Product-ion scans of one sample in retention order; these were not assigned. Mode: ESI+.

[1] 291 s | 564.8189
562.2260[16]
557.3204[18]
556.8051[43]
556.3073[60]
553.8317[18]
545.3188[33]
542.2681[17]
515.3238[15]
499.3451[17]
481.2628[21]
449.7695[18]
406.2538[17]
349.1773[18]
333.1746[21]
327.1976[15]
321.1176[24]
305.1606[20]
243.1165[16]
239.1554[31]
233.0697[62]
221.1406[16]
205.0179[17]
189.0447[15]
182.0696[16]
181.0376[16]
177.1142[51]
133.0862[100]
89.0603[69]

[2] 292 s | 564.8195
556.8049[19]
556.3031[27]
507.5128[15]
503.3019[17]
469.8485[18]
438.2468[19]
419.2294[26]
383.1780[16]
356.9520[20]
349.1884[16]
327.1989[16]
307.1809[23]
287.1509[22]
285.1555[15]
284.1777[18]
272.1521[24]
264.1502[16]
243.1277[23]
239.1427[25]
233.0712[16]
195.1226[23]
181.0891[21]
177.1141[32]
155.0657[15]
133.0877[65]
111.0423[41]
107.0721[31]
89.0616[100]

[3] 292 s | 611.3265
611.3230[100]
609.3276[14]
608.8187[23]
608.3125[42]
608.2613[7]
601.3086[6]
600.8190[7]
600.3401[10]
578.8320[13]
565.2798[9]
503.2781[5]
491.8690[6]
485.0275[5]
481.2603[13]
476.9821[5]
448.7430[7]
438.2354[6]
433.1932[11]
421.0040[6]
393.2175[7]
353.9768[6]
349.1840[12]
349.0464[6]
276.1585[8]
261.1344[11]
218.1074[5]
111.0491[5]
89.0607[10]

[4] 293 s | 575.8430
567.8306[14]
567.3280[21]
559.4434[14]
536.3188[18]
527.0063[20]
526.5021[38]
459.2528[13]
437.2320[24]
416.2221[13]
389.0103[13]
386.9714[14]
349.1863[34]
327.1959[19]
325.6855[14]
305.1567[18]
292.9669[13]
285.9504[15]
285.1373[21]
278.8808[14]
263.9934[13]
243.1227[28]
239.1504[29]
221.1523[16]
195.1236[14]
177.1169[30]
133.0893[71]
131.0730[18]
89.0607[100]

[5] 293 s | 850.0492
850.0453[19]
809.0096[13]
808.0043[100]
736.3857[6]
734.6763[4]
675.9730[9]
664.2627[5]
594.3798[6]
581.9856[4]
566.0442[5]
563.9921[6]
560.9318[5]
543.9640[13]
523.9466[8]
411.9395[4]
393.2824[4]
389.8060[6]
361.9832[5]
325.9492[5]
319.9299[5]
292.9221[7]
273.1029[5]
269.9214[5]
256.9242[4]
247.9420[4]
212.9170[8]
200.9845[5]
134.9957[4]

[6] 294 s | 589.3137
589.3124[100]
587.8049[3]
587.3063[8]
586.8058[27]
586.3003[36]
579.8229[4]
579.3306[3]
578.8140[11]
578.3203[8]
547.2752[2]
534.2918[2]
481.2860[2]
437.2410[4]
416.2604[2]
393.2098[4]
339.1768[2]
305.1543[7]
287.1503[4]
283.1798[3]
261.1361[6]
221.1393[2]
217.1069[3]
189.0459[5]
177.1137[7]
173.0795[2]
133.0861[13]
89.0616[21]
87.0443[4]

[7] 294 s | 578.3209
567.3279[47]
536.4150[16]
533.5079[19]
525.2940[41]
508.2123[22]
503.3064[16]
488.0461[21]
463.2553[18]
437.2368[75]
427.2563[17]
419.2234[20]
417.0703[16]
408.9388[17]
393.2099[36]
357.9788[21]
355.0924[15]
349.1833[26]
340.9860[16]
331.1737[31]
316.1809[15]
287.1510[24]
243.1326[30]
239.1428[20]
164.9857[24]
134.0934[29]
133.0866[62]
131.0707[40]
89.0617[100]

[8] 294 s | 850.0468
850.0459[15]
809.9983[9]
808.9984[22]
807.9968[100]
801.4647[6]
678.9861[5]
675.9846[14]
649.7519[7]
584.5861[5]
563.9926[7]
543.9554[6]
510.5307[5]
498.2774[7]
489.1951[5]
440.3442[5]
380.9157[5]
359.9409[6]
340.9262[9]
330.8170[5]
324.9421[5]
320.9148[8]
288.9420[5]
245.9384[14]
244.9247[5]
207.0508[6]
175.0278[5]
128.9629[6]
125.9895[6]

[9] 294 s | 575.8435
575.8461[21]
548.8537[22]
534.2963[22]
527.0084[25]
526.5023[93]
459.1708[20]
432.2724[20]
393.2116[44]
378.8581[19]
349.1823[23]
316.1647[18]
305.1592[48]
304.8500[25]
295.0284[19]
287.1505[23]
265.1708[18]
263.9516[22]
239.9531[19]
239.1485[17]
223.0302[18]
177.1107[51]
155.1000[19]
134.0903[43]
133.0843[41]
101.0602[17]
90.0652[21]
89.0620[100]
87.0476[23]

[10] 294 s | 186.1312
186.1315[8]
181.9485[10]
181.1273[16]
180.0164[6]
179.9476[6]
167.0717[7]
163.1162[100]
161.9467[6]
146.9607[7]
146.1020[6]
145.9588[5]
145.1073[31]
143.9579[10]
143.9343[5]
139.9803[5]
139.0606[5]
132.9714[6]
128.9491[12]
127.0930[17]
117.9366[5]
113.9668[11]
109.0619[5]
107.0872[5]
107.0491[7]
99.0646[6]
89.0419[7]
84.9599[8]
82.0754[6]

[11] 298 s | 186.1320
186.1325[21]
183.9539[9]
181.1244[36]
180.0165[15]
172.9941[8]
163.9270[11]
163.1148[100]
161.9523[8]
159.9656[7]
156.9760[8]
149.0160[8]
146.9649[11]
145.1076[35]
144.9939[13]
143.9593[8]
143.9189[25]
127.0963[19]
117.9615[7]
116.9670[7]
116.0057[7]
115.0055[7]
113.9614[7]
108.0615[8]
105.0365[8]
99.0615[7]
97.9700[10]
97.0645[9]
75.0249[6]

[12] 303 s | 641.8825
638.3170[14]
634.3693[10]
633.8809[13]
633.3650[13]
622.3131[9]
525.2858[20]
481.2641[29]
437.2368[21]
415.2520[13]
393.2097[28]
375.2147[13]
371.2282[13]
349.1885[29]
331.1804[10]
327.2042[10]
305.1556[19]
294.1789[10]
287.1509[11]
283.1778[12]
261.1299[11]
195.1250[12]
177.1145[58]
175.0991[10]
133.0864[100]
131.0769[10]
113.0537[11]
89.0620[46]
87.0458[26]

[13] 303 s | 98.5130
96.0113[86]
90.9479[9]
87.0051[100]
82.9959[21]
77.9969[11]

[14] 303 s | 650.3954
644.8585[31]
644.3592[86]
641.8854[13]
633.8766[12]
633.3701[44]
630.8286[13]
630.3355[12]
569.3236[15]
525.2865[24]
481.2661[37]
437.2376[34]
375.2031[22]
349.2129[14]
349.1799[19]
305.1537[20]
261.1321[26]
251.0796[23]
243.1192[15]
234.9923[12]
233.0717[23]
221.1456[12]
199.0937[33]
195.1232[14]
177.1125[19]
133.0878[77]
113.0632[15]
89.0600[100]
87.0435[26]

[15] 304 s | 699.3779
699.3760[100]
697.8732[11]
697.3699[23]
696.8721[33]
696.3672[45]
689.3834[5]
688.8905[16]
688.3877[11]
674.3496[5]
525.2892[9]
481.7721[4]
481.2579[6]
464.2629[5]
437.2355[6]
393.2110[5]
331.1717[5]
321.1220[4]
305.1563[7]
283.1729[5]
233.0678[8]
189.0440[9]
178.1174[4]
177.1146[15]
133.0863[24]
109.0650[4]
91.0489[5]
89.0604[18]
87.0462[5]

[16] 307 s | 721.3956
721.3887[100]
719.8852[8]
719.3922[14]
718.8857[46]
718.3799[36]
711.3905[11]
710.8989[13]
710.4019[23]
696.3674[5]
570.3184[7]
525.2905[8]
481.2620[11]
437.2427[10]
419.2276[9]
393.2096[6]
371.2323[5]
331.1766[9]
287.1445[6]
283.1795[10]
261.1320[8]
205.0146[6]
189.0434[9]
177.1149[7]
133.0859[23]
131.0730[8]
113.0617[6]
89.0614[35]
87.0447[8]

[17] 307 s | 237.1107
237.1109[100]
208.9034[9]
207.1037[13]
204.0522[12]
200.0840[12]
196.0975[13]
194.9056[11]
191.0038[5]
189.9909[8]
184.0160[13]
183.0327[9]
178.9488[12]
178.0953[8]
178.0013[9]
177.0885[34]
177.0149[9]
172.9438[6]
165.0860[10]
154.9707[7]
154.9314[11]
152.8943[10]
135.0791[13]
133.1090[15]
131.0061[15]
118.9987[8]
84.9588[18]

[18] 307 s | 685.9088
685.9049[10]
677.9039[28]
677.4013[21]
635.3245[11]
525.2847[29]
481.2603[38]
459.2863[14]
437.2340[13]
419.2269[10]
393.2109[21]
375.1973[13]
349.1871[18]
331.1719[31]
309.1938[11]
305.1569[19]
283.1786[25]
265.1343[18]
261.1318[27]
243.1229[17]
239.1518[13]
221.1359[14]
217.1034[12]
177.1124[56]
137.0579[11]
133.0861[100]
90.0640[12]
89.0614[99]
87.0440[48]

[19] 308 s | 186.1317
181.9535[13]
181.1280[22]
180.0188[4]
165.1225[5]
164.9836[4]
163.9420[7]
163.1163[100]
161.9444[5]
153.9557[5]
147.9794[4]
147.1133[5]
145.1046[15]
128.9571[5]
127.0931[20]
122.0499[5]
115.0622[4]
104.0057[4]
79.0206[6]

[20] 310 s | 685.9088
678.3866[13]
660.7971[15]
589.3354[15]
569.3099[21]
538.9520[16]
526.5092[16]
525.2838[19]
481.2694[23]
449.4845[13]
438.2556[14]
393.2071[43]
352.2104[12]
334.4055[13]
331.1768[12]
320.6651[16]
309.2008[14]
305.1591[14]
283.1756[16]
261.1282[18]
239.1481[27]
231.0002[14]
188.1004[17]
177.1130[30]
137.0622[15]
133.0865[100]
89.0623[94]
87.0446[24]
81.0356[12]

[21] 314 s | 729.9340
722.4256[16]
721.4229[28]
613.3521[13]
569.3190[34]
525.2860[32]
522.8187[26]
481.2591[12]
476.2953[13]
449.2651[13]
437.2337[16]
393.2150[23]
309.1721[12]
305.1588[31]
287.1520[22]
283.1752[29]
274.1364[14]
261.1336[15]
244.1341[12]
243.1266[19]
221.1360[24]
190.9747[16]
177.1129[75]
155.0687[13]
134.0882[29]
133.0858[100]
131.0733[21]
89.0610[82]
87.0460[49]

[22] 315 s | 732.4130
732.4200[16]
729.9348[23]
721.9493[15]
721.4207[23]
716.9216[17]
644.9996[20]
628.1675[19]
627.9190[14]
613.3331[22]
539.2559[16]
537.2188[17]
526.5113[14]
525.2901[19]
523.9305[15]
481.2590[18]
437.2383[28]
403.4544[14]
393.2048[30]
349.1844[33]
320.1812[15]
305.1518[18]
261.1324[16]
217.1058[16]
177.1144[54]
133.0861[100]
131.0717[22]
89.0612[61]
87.0432[17]

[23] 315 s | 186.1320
186.1324[29]
182.1186[6]
181.1272[31]
179.1057[6]
178.9474[5]
168.1132[6]
167.0363[5]
165.1212[6]
164.1203[16]
163.9473[12]
163.1169[100]
163.0010[6]
148.0278[5]
146.1096[7]
145.1058[32]
144.9642[9]
139.1157[9]
139.0292[5]
137.0567[6]
127.0947[35]
109.0656[5]
107.0524[8]
106.9804[7]
100.9984[6]
99.0638[13]
93.0720[5]
84.9607[5]
75.0272[16]

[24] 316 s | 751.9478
751.9474[17]
741.3885[9]
657.3615[15]
647.1787[10]
609.2870[12]
603.3331[11]
569.2998[16]
525.2912[20]
478.8002[11]
477.2329[13]
437.2382[23]
415.2622[9]
393.2121[15]
349.1841[15]
327.2129[19]
306.1631[12]
305.1601[24]
303.1732[16]
287.1628[24]
281.1645[10]
243.1236[14]
199.0965[14]
177.1136[36]
155.0698[14]
133.0863[50]
131.0736[22]
89.0614[100]
87.0446[10]

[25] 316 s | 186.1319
186.1328[19]
181.1306[18]
164.9859[4]
164.1164[6]
164.0223[9]
163.9399[16]
163.1163[100]
161.9395[4]
159.0095[5]
150.9694[9]
149.9904[7]
146.9799[5]
145.9272[15]
145.1064[59]
131.0053[4]
127.0947[14]
127.0747[6]
118.9433[4]
116.9525[5]
100.9904[4]
99.0629[4]
97.9685[4]
95.0177[5]
93.0691[7]
93.0428[6]
79.0541[4]
77.0058[6]
75.0277[19]

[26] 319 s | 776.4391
745.4423[20]
736.0468[26]
693.9809[100]
652.4162[20]
629.5421[20]
617.5844[20]
613.8999[23]
604.9492[24]
603.5859[24]
590.2478[22]
569.3160[47]
529.5145[20]
525.2856[22]
481.2561[46]
479.2397[20]
444.9181[24]
431.9567[25]
393.2040[24]
371.2268[31]
362.2079[24]
305.1630[49]
289.2124[21]
257.0048[20]
254.1578[35]
171.0637[21]
133.0881[62]
131.0730[38]
89.0620[24]

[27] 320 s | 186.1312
181.1237[33]
169.0899[5]
164.9958[7]
164.9820[6]
164.1159[13]
163.1166[100]
161.9521[6]
146.9629[10]
145.1041[35]
144.9930[5]
143.9340[9]
143.9252[7]
143.0865[5]
134.9729[5]
132.9556[5]
127.0948[29]
125.0998[4]
114.0164[5]
107.9520[6]
107.0522[7]
99.9593[5]
95.0161[4]
84.9587[10]
83.0903[5]
81.0727[4]
79.0205[5]
77.0063[8]
75.0271[21]

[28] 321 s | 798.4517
798.4536[34]
796.4942[19]
789.4449[18]
783.3948[18]
756.7661[18]
754.0383[19]
620.3243[18]
576.4468[22]
564.0066[23]
548.8086[22]
463.2478[20]
461.2900[18]
455.4302[18]
403.9701[18]
393.2006[23]
349.1803[29]
309.1747[26]
284.1554[19]
283.1760[29]
245.8187[21]
229.1652[24]
219.9738[20]
189.0453[20]
177.1055[52]
133.0899[89]
90.0654[18]
89.0593[100]
81.0728[20]

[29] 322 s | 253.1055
253.1057[84]
250.9448[8]
235.1270[10]
212.0151[18]
207.1323[10]
207.0579[10]
200.0236[8]
183.9074[7]
179.1470[9]
179.1109[9]
179.0696[88]
178.0372[11]
177.0051[17]
167.0404[7]
165.0527[8]
163.0699[8]
159.0882[9]
157.0165[12]
151.9713[7]
149.9404[9]
137.0578[66]
124.0519[7]
123.0419[100]
121.0666[13]
112.0290[10]
97.0691[8]
94.0381[9]
83.0142[8]

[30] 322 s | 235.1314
235.1320[100]
220.1335[7]
214.9215[5]
210.0416[5]
208.9961[3]
201.0897[2]
199.0269[4]
195.0230[6]
194.9457[4]
189.0159[5]
179.1087[3]
177.0531[3]
177.0083[6]
176.9369[4]
172.9822[5]
167.9199[6]
159.0077[5]
155.9741[3]
152.9293[4]
149.0135[4]
142.0235[7]
131.0004[5]
121.9572[4]
112.0297[7]
105.0333[3]

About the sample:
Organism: Mus musculus
Mass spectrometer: maXis 4G
Study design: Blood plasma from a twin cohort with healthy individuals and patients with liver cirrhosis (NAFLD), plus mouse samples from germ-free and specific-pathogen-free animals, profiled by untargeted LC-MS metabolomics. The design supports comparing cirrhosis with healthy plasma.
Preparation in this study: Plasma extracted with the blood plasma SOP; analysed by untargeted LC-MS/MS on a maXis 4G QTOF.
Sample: group: specific-pathogen-free mouse
Study: Nobel twin study blood plasma
MassIVE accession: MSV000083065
